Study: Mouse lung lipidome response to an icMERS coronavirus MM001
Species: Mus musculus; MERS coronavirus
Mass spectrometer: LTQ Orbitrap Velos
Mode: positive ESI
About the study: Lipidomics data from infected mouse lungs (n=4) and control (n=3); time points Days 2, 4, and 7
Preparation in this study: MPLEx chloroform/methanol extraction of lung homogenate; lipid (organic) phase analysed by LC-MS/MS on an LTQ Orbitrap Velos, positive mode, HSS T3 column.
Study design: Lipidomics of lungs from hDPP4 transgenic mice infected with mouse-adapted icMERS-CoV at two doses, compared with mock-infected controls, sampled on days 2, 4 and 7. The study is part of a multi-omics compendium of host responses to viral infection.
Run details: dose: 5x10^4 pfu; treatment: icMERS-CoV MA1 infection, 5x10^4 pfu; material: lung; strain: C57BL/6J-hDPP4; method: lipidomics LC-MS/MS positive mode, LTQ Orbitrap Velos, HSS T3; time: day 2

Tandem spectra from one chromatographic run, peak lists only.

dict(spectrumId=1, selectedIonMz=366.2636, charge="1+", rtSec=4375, masses=np.array([139.134,179.117,222.197,240.153,249.259,251.278,265.223,279.309,306.290,307.356,308.179,309.059,320.315,322.283,331.376,348.310,349.338,350.702]), heights=np.array([6.3,6.5,5.2,4.6,4.7,4.2,5.1,11.8,22.7,15.5,7.8,13.6,5.4,7.1,14.3,82.0,100.0,3.6]))

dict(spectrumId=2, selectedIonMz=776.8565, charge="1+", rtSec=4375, masses=np.array([184.225,385.411,392.365,757.999,759.059,759.946]), heights=np.array([4.8,3.5,7.9,4.7,25.8,100.0]))

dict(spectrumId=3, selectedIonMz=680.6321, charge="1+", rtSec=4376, masses=np.array([91.005,97.095,109.102,174.216,198.857,243.173,279.336,287.236,338.380,339.381,356.389,357.393,393.480,508.975,516.961,550.314,582.604,672.239]), heights=np.array([18.7,21.2,25.0,21.1,22.0,19.8,18.3,20.8,39.5,45.6,68.8,100.0,21.5,22.3,20.4,39.2,26.1,21.5]))

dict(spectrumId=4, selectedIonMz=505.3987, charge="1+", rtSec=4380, masses=np.array([92.059,95.086,97.101,109.101,113.070,151.150,190.845,270.044,280.294,298.792,343.866]), heights=np.array([37.1,77.9,51.5,100.0,44.0,51.6,41.6,56.8,50.0,55.4,43.8]))

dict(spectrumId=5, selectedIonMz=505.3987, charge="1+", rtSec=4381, masses=np.array([209.244,223.284,283.231,307.351,341.423,375.034,408.675,417.272,429.342,445.399,447.394,449.415,461.387,470.371,487.539,488.515,489.502,497.227]), heights=np.array([5.1,5.7,6.4,4.6,5.2,7.7,6.3,4.7,4.7,6.4,23.4,8.0,4.9,4.5,100.0,25.7,6.2,20.6]))

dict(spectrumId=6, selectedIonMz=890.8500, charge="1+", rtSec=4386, masses=np.array([563.679,575.645,577.684,589.757,590.700,591.688,592.483,593.790,603.675,604.475,605.692,617.718,619.720,856.050,873.101,873.970]), heights=np.array([10.6,7.0,17.5,24.9,5.8,100.0,6.2,13.4,39.4,3.5,13.5,41.7,6.3,11.6,16.9,60.5]))

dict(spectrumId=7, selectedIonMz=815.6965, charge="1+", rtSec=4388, masses=np.array([184.036,184.870,755.982,757.861,797.148,797.915,798.933]), heights=np.array([100.0,3.9,3.8,8.2,6.4,38.5,3.1]))

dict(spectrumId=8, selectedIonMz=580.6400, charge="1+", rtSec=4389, masses=np.array([562.781,563.799]), heights=np.array([100.0,83.3]))

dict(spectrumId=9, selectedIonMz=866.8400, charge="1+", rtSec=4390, masses=np.array([528.741,537.642,551.722,565.644,566.724,567.779,577.876,578.742,579.603,580.204,591.665,592.639,593.674,607.677,610.801,807.863,848.910,849.940]), heights=np.array([11.7,11.3,18.2,57.8,25.9,23.1,11.9,12.5,58.9,11.6,11.3,27.1,88.8,19.5,29.3,14.9,85.0,100.0]))

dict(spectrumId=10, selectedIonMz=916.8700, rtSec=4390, masses=np.array([561.667,563.687,589.673,591.738,601.585,603.629,615.599,617.647,619.665,631.740,643.792,657.746,659.752,789.030,881.891,898.331,899.313,899.998]), heights=np.array([4.7,10.4,7.8,5.1,16.0,22.9,9.8,58.7,24.3,4.7,18.8,3.9,3.7,4.2,10.9,4.8,30.4,100.0]))

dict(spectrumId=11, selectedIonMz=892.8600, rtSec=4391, masses=np.array([565.674,577.617,579.784,590.721,591.642,592.646,593.694,595.696,604.652,605.605,618.608,619.659,621.656,857.149,858.067,874.182,875.094,875.919]), heights=np.array([3.8,23.3,8.2,3.8,43.6,14.9,60.7,5.3,5.9,34.8,4.7,41.0,5.9,9.6,14.4,5.7,100.0,35.8]))

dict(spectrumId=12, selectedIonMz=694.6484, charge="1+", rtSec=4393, masses=np.array([397.423,676.770,677.666]), heights=np.array([100.0,7.7,15.0]))
